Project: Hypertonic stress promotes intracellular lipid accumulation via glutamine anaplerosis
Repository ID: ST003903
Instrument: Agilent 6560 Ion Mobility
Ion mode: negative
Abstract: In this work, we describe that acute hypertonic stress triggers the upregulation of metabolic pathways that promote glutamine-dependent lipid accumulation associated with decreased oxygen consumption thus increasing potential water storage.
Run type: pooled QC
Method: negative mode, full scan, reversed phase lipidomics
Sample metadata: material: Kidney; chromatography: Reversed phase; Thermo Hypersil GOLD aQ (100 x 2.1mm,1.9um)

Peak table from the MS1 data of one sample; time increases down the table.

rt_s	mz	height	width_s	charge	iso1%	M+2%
217	717.0390	8.1e3	40	-	-	-
217	805.0470	7.9e3	43	-	-	-
217	801.0456	7.8e3	45	-	-	-
217	254.9882	7.8e3	14	-	-	-
218	503.0172	1.0e4	42	-	-	-
218	301.0061	9.3e3	31	-	-	-
218	489.0149	9.2e3	40	-	-	-
218	701.0361	9.2e3	44	-	-	-
218	749.0428	7.9e3	44	-	-	-
219	441.0067	9.7e3	14	-	-	-
219	585.0256	9.0e3	39	-	-	-
219	727.0375	8.9e3	38	-	-	-
219	709.0365	8.8e3	39	-	-	-
219	475.0176	8.7e3	21	-	-	-
219	649.0300	8.4e3	38	-	-	-
219	787.0449	8.3e3	39	-	-	-
219	773.0433	8.1e3	41	-	-	-
220	459.0142	9.4e3	47	-	-	-
220	689.0369	9.4e3	38	-	-	-
220	573.0248	9.3e3	42	-	-	-
220	599.0254	9.2e3	42	-	-	-
220	851.0505	7.9e3	36	-	-	-
221	295.2276	1.4e4	16	-	-	-
221	309.1736	8.7e3	12	-	-	-
221	793.0459	8.3e3	41	-	-	-
222	607.0297	9.2e3	44	-	-	-
222	617.0281	8.9e3	40	-	-	-
222	699.0359	8.4e3	41	-	-	-
223	586.3153	9.8e3	16	-	-	-
223	813.0476	7.9e3	36	-	-	-
224	605.0283	9.0e3	46	-	-	-
225	504.3179	2.5e4	12	1	27	-
226	194.0824	1.0e4	6	-	-	-
228	271.1907	1.3e4	12	-	-	-
228	113.0605	9.6e3	52	-	-	-
230	421.2261	1.9e4	11	1	29	-
233	959.5975	1.4e4	11	1	57	-
233	176.9980	1.2e4	30	-	-	-
235	481.2576	1.5e4	17	-	-	-
236	1382.9981	1.2e4	10	1	80	37
236	606.3854	9.6e3	14	-	-	-
236	620.4004	9.3e3	14	-	-	-
237	162.9827	1.2e4	34	-	-	-
237	556.3292	1.2e4	15	-	-	-
238	145.0505	2.1e4	15	-	-	-
238	161.0456	1.8e4	14	-	-	-
238	174.9559	1.4e4	22	-	-	-
238	226.9964	1.2e4	143	-	-	-
238	215.0923	1.0e4	19	-	-	-
238	273.0150	9.4e3	21	-	-	-
238	259.1181	9.1e3	22	-	-	-
238	245.1027	9.1e3	16	-	-	-
238	782.5730	9.1e3	15	-	-	-
238	231.0870	8.7e3	20	-	-	-
238	187.0608	8.4e3	15	-	-	-
239	144.9917	2.0e4	23	-	-	-
239	173.0453	1.8e4	17	-	-	-
239	159.0661	1.0e4	18	-	-	-
239	618.3852	8.1e3	15	1	49	-
240	452.2771	1.4e4	14	1	33	-
241	528.2745	1.2e4	13	-	-	-
241	241.0084	1.0e4	104	-	-	-
241	929.6492	8.2e3	20	-	-	-
242	562.3158	1.2e4	20	1	44	-
243	285.2070	1.6e4	14	-	-	-
243	265.1478	1.1e4	9	-	-	-
244	911.5973	1.4e4	16	1	54	-
244	321.2430	1.2e4	20	-	-	-
245	165.0189	8.4e3	41	-	-	-
246	985.6129	2.4e4	14	1	67	21
247	297.1536	9.8e3	16	-	-	-
247	1049.6650	9.1e3	11	1	62	-
248	578.3546	1.2e4	11	1	39	-
250	552.3084	8.7e3	15	-	-	-
251	295.2278	2.2e4	14	1	19	-
251	566.3116	1.1e4	15	-	-	-
252	297.2434	1.7e4	21	-	-	-
254	389.2558	2.1e4	10	1	26	-
254	552.2741	1.1e4	10	-	-	-
255	961.6130	1.8e4	22	1	61	28
256	616.3282	1.5e4	12	1	47	-
256	1025.5638	1.1e4	10	1	60	-
256	993.5943	1.0e4	12	1	59	-
256	317.2108	7.7e3	10	-	-	-
258	299.2223	1.0e4	12	-	-	-
261	528.3065	2.3e4	16	1	34	-
262	403.1961	8.0e3	24	-	-	-
262	312.1717	7.8e3	18	-	-	-
264	347.2592	1.3e4	11	-	-	-
265	1001.5628	2.0e4	9	1	57	23
265	568.2659	1.6e4	18	1	40	-
266	504.3096	1.3e4	24	1	35	-
267	415.2711	9.4e3	13	-	-	-
268	409.2371	1.2e4	11	-	-	-
268	466.2941	1.1e4	9	-	-	-
268	514.3384	9.4e3	9	-	-	-
268	244.9987	8.0e3	14	-	-	-
271	410.2673	8.2e3	7	-	-	-
273	571.2888	2.0e4	11	1	37	-
275	488.2787	1.2e4	19	-	-	-
275	276.9951	8.4e3	45	-	-	-
276	269.2119	1.1e4	16	-	-	-
276	242.9885	8.2e3	50	-	-	-
277	488.3221	1.8e4	10	1	34	-
277	534.3282	1.2e4	11	1	42	-
278	313.2380	9.9e3	22	-	-	-
278	289.0070	9.0e3	32	-	-	-
278	286.9938	8.7e3	13	-	-	-
279	552.3299	2.5e4	14	1	35	-
279	559.3742	1.1e4	9	-	-	-
279	242.9914	9.1e3	7	-	-	-
279	331.0041	7.7e3	61	-	-	-
281	146.9657	8.4e3	28	-	-	-
282	223.0252	8.1e3	10	-	-	-
284	355.0153	9.5e3	57	-	-	-
284	286.9993	8.5e3	55	-	-	-
284	289.0096	8.3e3	8	-	-	-
285	417.2106	2.2e4	19	1	31	-
285	464.2793	1.3e4	11	1	29	-
285	650.4035	1.2e4	10	1	40	-
285	254.9878	7.9e3	11	-	-	-
286	333.0105	8.4e3	25	-	-	-
286	325.0005	8.1e3	61	-	-	-
286	281.0001	7.9e3	65	-	-	-
287	401.0125	8.9e3	16	-	-	-
290	369.0049	8.8e3	19	-	-	-
291	273.0143	8.4e3	6	-	-	-
292	319.0028	9.8e3	84	-	-	-
292	301.0060	9.5e3	56	-	-	-
292	281.0025	8.2e3	10	-	-	-
292	285.0013	7.7e3	59	-	-	-
295	488.3590	8.8e3	13	-	-	-
296	512.3370	1.5e4	10	-	-	-
299	608.3192	1.6e4	11	1	40	-
299	557.3212	1.3e4	10	1	39	-
299	997.6255	1.1e4	8	1	55	-
302	1023.6413	9.7e3	18	1	65	-
303	530.3166	1.5e4	23	1	35	-
303	327.2540	8.0e3	15	-	-	-
304	973.6263	1.9e4	13	-	-	-
304	680.4133	1.0e4	16	1	49	-
304	947.6111	8.4e3	7	-	-	-
305	339.2904	1.0e4	16	-	-	-
306	1068.7224	2.6e4	9	1	57	21
307	623.3210	2.2e4	22	1	36	-
308	535.3056	1.1e4	18	1	37	-
309	980.6707	2.2e4	8	1	61	18
309	974.6299	1.0e4	13	-	-	-
309	538.3499	9.0e3	11	-	-	-
310	512.3628	1.9e4	11	-	-	-
310	641.3779	1.9e4	11	1	39	-
310	1100.7756	1.3e4	8	-	-	-
310	1030.6856	1.2e4	8	1	67	-
310	571.3779	8.6e3	10	-	-	-
311	1623.1262	1.0e4	8	1	84	38
312	634.3349	1.3e4	13	1	45	-
312	583.3352	9.6e3	16	1	39	-
313	1056.7014	8.0e3	12	1	73	-
313	321.2118	7.7e3	9	-	-	-
316	423.3841	1.8e4	15	1	36	-
316	1013.7285	1.7e4	9	1	58	-
317	999.6418	2.3e4	16	1	45	-
317	664.4188	1.8e4	11	1	44	-
318	401.0079	8.0e3	31	-	-	-
318	331.0034	8.0e3	24	-	-	-
319	971.6820	1.0e4	6	-	-	-
319	553.3259	9.1e3	12	-	-	-
319	369.0045	8.7e3	27	-	-	-
320	964.6385	2.5e4	8	1	57	-
321	957.5960	2.1e4	8	1	49	-
321	271.2277	1.6e4	11	-	-	-
321	369.3008	9.8e3	11	-	-	-
321	418.3066	8.1e3	6	-	-	-
322	546.2818	1.4e4	11	1	33	-
322	557.3025	1.0e4	7	-	-	-
322	437.0175	9.4e3	72	-	-	-
323	554.3423	1.1e4	9	-	-	-
324	281.0001	9.1e3	30	-	-	-
324	415.0169	8.0e3	8	-	-	-
325	441.0126	7.8e3	28	-	-	-
326	713.3528	1.3e4	10	1	33	-
327	532.3426	8.9e3	24	-	-	-
327	690.4345	8.2e3	13	-	-	-
330	516.3115	1.7e4	12	1	40	-
330	515.0179	8.3e3	7	-	-	-
331	959.6464	9.0e3	9	1	59	-
331	276.9942	8.5e3	20	-	-	-
331	273.0122	7.9e3	13	-	-	-
332	301.0071	9.2e3	14	-	-	-
334	594.3420	1.5e4	11	-	-	-
334	543.3415	1.0e4	11	-	-	-
335	554.3452	2.5e4	7	1	33	-
337	917.6364	2.0e4	9	1	53	-
337	297.2435	1.7e4	17	1	24	-
337	697.3579	8.3e3	13	-	-	-
337	359.0039	8.0e3	47	-	-	-
338	491.3238	1.4e4	11	-	-	-
338	490.3297	8.4e3	10	-	-	-
339	694.4300	1.7e4	16	1	45	-
339	563.3429	9.5e3	11	-	-	-
341	600.3854	1.8e4	10	1	33	-
342	506.2872	9.8e3	9	-	-	-
342	875.5884	8.6e3	7	1	45	-
343	943.6506	8.9e3	8	1	61	-
343	286.9942	8.3e3	7	-	-	-
344	945.6666	1.2e4	9	1	50	-
345	620.3587	8.6e3	10	-	-	-
345	379.0090	8.0e3	58	-	-	-
346	466.2949	1.7e4	7	1	37	-
346	580.3618	1.6e4	12	1	37	-
348	517.3366	1.0e4	13	-	-	-
348	512.3332	8.9e3	10	-	-	-
349	224.9997	8.3e3	120	-	-	-
349	305.0083	8.0e3	30	-	-	-
349	273.0155	7.9e3	6	-	-	-
349	299.0023	7.7e3	11	-	-	-
350	435.2881	1.2e4	10	-	-	-
350	276.9933	8.6e3	15	-	-	-
350	281.0034	8.2e3	6	-	-	-
351	223.0256	1.0e4	10	-	-	-
351	520.3854	1.0e4	10	-	-	-
351	349.0108	8.2e3	11	-	-	-
352	239.0592	1.7e4	10	-	-	-
352	625.3371	8.3e3	20	-	-	-
353	227.2017	1.4e4	8	-	-	-
353	313.0782	8.5e3	7	-	-	-
354	623.4164	1.7e4	9	1	44	-
354	515.0183	8.2e3	10	-	-	-
354	313.0049	8.1e3	23	-	-	-
354	242.9912	8.1e3	13	-	-	-
354	321.0068	7.8e3	38	-	-	-
355	369.0032	9.7e3	14	-	-	-
355	449.3125	9.4e3	10	-	-	-
355	395.2205	8.8e3	7	-	-	-
355	532.3218	8.1e3	11	-	-	-
355	419.0140	7.9e3	120	-	-	-
356	229.1961	1.0e4	6	-	-	-
356	387.0152	9.2e3	125	-	-	-
357	301.0074	9.1e3	30	-	-	-
357	276.9977	7.8e3	9	-	-	-
358	618.3777	2.1e4	11	-	-	-
358	301.0039	9.0e3	6	-	-	-
359	274.9991	8.5e3	21	-	-	-
359	299.0038	8.3e3	4	-	-	-
359	297.0033	7.8e3	31	-	-	-
359	492.3099	7.7e3	14	-	-	-
360	445.0158	8.3e3	129	-	-	-
361	337.0068	8.5e3	17	-	-	-
362	537.3202	1.8e4	17	-	-	-
363	453.3947	1.1e4	26	-	-	-
363	286.9989	1.0e4	22	-	-	-
363	385.0113	8.5e3	81	-	-	-
363	725.0406	8.0e3	106	-	-	-
363	335.0071	7.7e3	36	-	-	-
364	285.0004	9.9e3	64	-	-	-
365	395.0114	9.1e3	165	-	-	-
365	565.0260	8.0e3	145	-	-	-
366	994.9373	1.0e4	23	-	-	-
367	517.0208	7.8e3	68	-	-	-
368	475.3270	9.8e3	10	-	-	-
368	477.3430	9.6e3	9	-	-	-
368	367.0099	8.5e3	52	-	-	-
368	475.0191	7.9e3	135	-	-	-
370	403.0118	8.3e3	81	-	-	-
370	664.3858	8.0e3	11	-	-	-
370	641.0336	7.8e3	122	-	-	-
371	331.0045	9.5e3	50	-	-	-
371	231.0040	9.0e3	43	-	-	-
371	501.0215	9.0e3	50	-	-	-
371	519.0269	8.3e3	12	-	-	-
371	379.0109	8.1e3	16	-	-	-
371	543.0261	7.9e3	184	-	-	-
372	333.0104	9.2e3	77	-	-	-
372	451.0166	9.1e3	110	-	-	-
372	345.0092	8.4e3	68	-	-	-
372	173.0453	8.2e3	42	-	-	-
372	254.9883	7.8e3	9	-	-	-
373	381.3373	1.8e4	12	-	-	-
373	371.2191	1.1e4	11	-	-	-
373	343.0083	9.1e3	23	-	-	-
373	611.0314	9.0e3	75	-	-	-
373	313.0068	8.8e3	60	-	-	-
373	375.0078	8.3e3	44	-	-	-
374	540.3667	2.0e4	10	1	41	-
374	419.0155	8.6e3	81	-	-	-
375	636.3505	1.8e4	11	1	39	-
375	267.0015	8.2e3	30	-	-	-
375	231.0874	8.0e3	27	-	-	-
375	336.9996	7.7e3	13	-	-	-
376	585.3516	1.3e4	11	-	-	-
377	459.3226	1.5e4	9	1	41	-
377	264.9912	8.8e3	104	-	-	-
377	583.0272	8.4e3	31	-	-	-
377	325.0023	8.2e3	63	-	-	-
378	304.9983	8.6e3	26	-	-	-
378	665.0361	8.3e3	88	-	-	-
379	549.3638	1.2e4	10	-	-	-
379	450.2993	9.2e3	20	-	-	-
380	281.0009	9.6e3	52	-	-	-
380	379.0060	8.5e3	4	-	-	-
381	283.0053	9.0e3	8	-	-	-
381	443.0169	7.8e3	145	-	-	-
382	1003.6728	1.8e4	9	1	53	-
382	371.0103	8.4e3	177	-	-	-
383	452.3139	8.8e3	10	-	-	-
383	393.0106	7.8e3	131	-	-	-
385	534.3560	1.6e4	13	1	32	-
385	1029.6879	1.1e4	8	1	53	-
385	321.0086	8.8e3	36	-	-	-
386	548.2970	2.4e4	11	1	36	-
386	286.9993	8.8e3	11	-	-	-
387	485.3400	1.2e4	12	-	-	-
388	678.3994	1.3e4	16	1	51	-
388	437.0175	9.9e3	68	-	-	-
391	719.5645	1.8e4	7	1	45	-
391	692.4503	1.4e4	9	1	48	-
391	411.3478	1.2e4	10	-	-	-
392	291.2328	2.5e4	7	-	-	-
394	354.3014	1.1e4	9	-	-	-
394	264.9950	9.4e3	17	-	-	-
395	1044.9341	1.0e4	18	-	-	-
395	297.0025	8.3e3	21	-	-	-
395	369.0048	9.9e3	38	-	-	-
395	254.9873	7.8e3	22	-	-	-
398	280.9986	1.1e4	9	-	-	-
398	305.0069	8.5e3	24	-	-	-
398	451.0150	8.4e3	33	-	-	-
399	299.2593	1.1e4	10	-	-	-
400	337.0066	8.1e3	22	-	-	-
400	367.0091	8.0e3	40	-	-	-
404	445.3178	1.0e4	10	-	-	-
404	254.9956	8.0e3	7	-	-	-
406	349.0073	8.9e3	71	-	-	-
407	283.0054	7.8e3	16	-	-	-
407	285.2577	7.7e3	6	-	-	-
408	620.3933	2.4e4	12	1	38	-
408	267.2325	1.3e4	9	-	-	-
408	381.0090	8.3e3	104	-	-	-
411	274.9991	7.8e3	46	-	-	-
414	264.9911	8.6e3	33	-	-	-
414	503.0154	8.0e3	14	-	-	-
414	337.0082	7.9e3	6	-	-	-
415	254.9882	8.4e3	15	-	-	-
417	437.3040	1.3e4	10	-	-	-
417	722.4608	1.1e4	15	1	48	-
419	245.0033	8.3e3	5	-	-	-
422	336.9996	8.8e3	10	-	-	-
423	264.9965	8.0e3	9	-	-	-
424	241.0080	1.1e4	106	-	-	-
424	580.3979	9.8e3	11	1	50	-
424	369.0030	9.5e3	34	-	-	-
424	315.0076	8.3e3	31	-	-	-
424	254.9954	8.0e3	14	-	-	-
425	267.0007	8.6e3	32	-	-	-
425	274.9955	7.9e3	13	-	-	-
426	273.0109	9.0e3	47	-	-	-
428	353.0082	9.1e3	202	-	-	-
428	244.9959	7.8e3	9	-	-	-
428	297.0003	7.8e3	27	-	-	-
429	379.0096	8.8e3	51	-	-	-
429	393.0080	8.1e3	19	-	-	-
429	304.9980	8.1e3	17	-	-	-
429	299.0032	8.1e3	41	-	-	-
430	165.0408	2.0e4	7	-	-	-
430	357.0047	1.0e4	173	-	-	-
430	359.0039	9.9e3	105	-	-	-
430	239.0592	9.7e3	7	-	-	-
430	263.0033	8.5e3	37	-	-	-
430	385.0094	8.3e3	23	-	-	-
430	343.0049	7.8e3	20	-	-	-
431	369.0080	1.0e4	20	-	-	-
431	245.0020	8.5e3	6	-	-	-
431	230.9990	8.1e3	7	-	-	-
431	274.9989	7.8e3	7	-	-	-
431	303.0030	7.8e3	25	-	-	-
432	325.0018	8.5e3	44	-	-	-
432	186.9995	8.1e3	175	-	-	-
434	638.5770	9.9e3	6	-	-	-
436	431.0149	9.1e3	132	-	-	-
438	394.3327	9.2e3	8	-	-	-
438	273.0115	8.1e3	6	-	-	-
438	477.3435	8.1e3	8	-	-	-
439	231.0873	1.1e4	24	-	-	-
439	483.0187	1.1e4	149	-	-	-
439	264.9962	9.8e3	7	-	-	-
439	411.3480	9.7e3	28	-	-	-
439	551.4672	9.3e3	30	-	-	-
439	391.0116	7.9e3	8	-	-	-
440	293.2484	1.1e4	7	-	-	-
440	603.0275	7.9e3	13	-	-	-
441	337.0101	8.2e3	24	-	-	-
443	355.0133	1.1e4	127	-	-	-
443	283.0080	8.0e3	8	-	-	-
444	509.0232	9.5e3	146	-	-	-
444	285.0010	9.0e3	89	-	-	-
444	329.0056	8.6e3	141	-	-	-
444	303.0064	8.4e3	13	-	-	-
445	146.9658	1.6e4	78	-	-	-
445	691.6062	1.3e4	7	-	-	-
445	242.9892	1.0e4	48	-	-	-
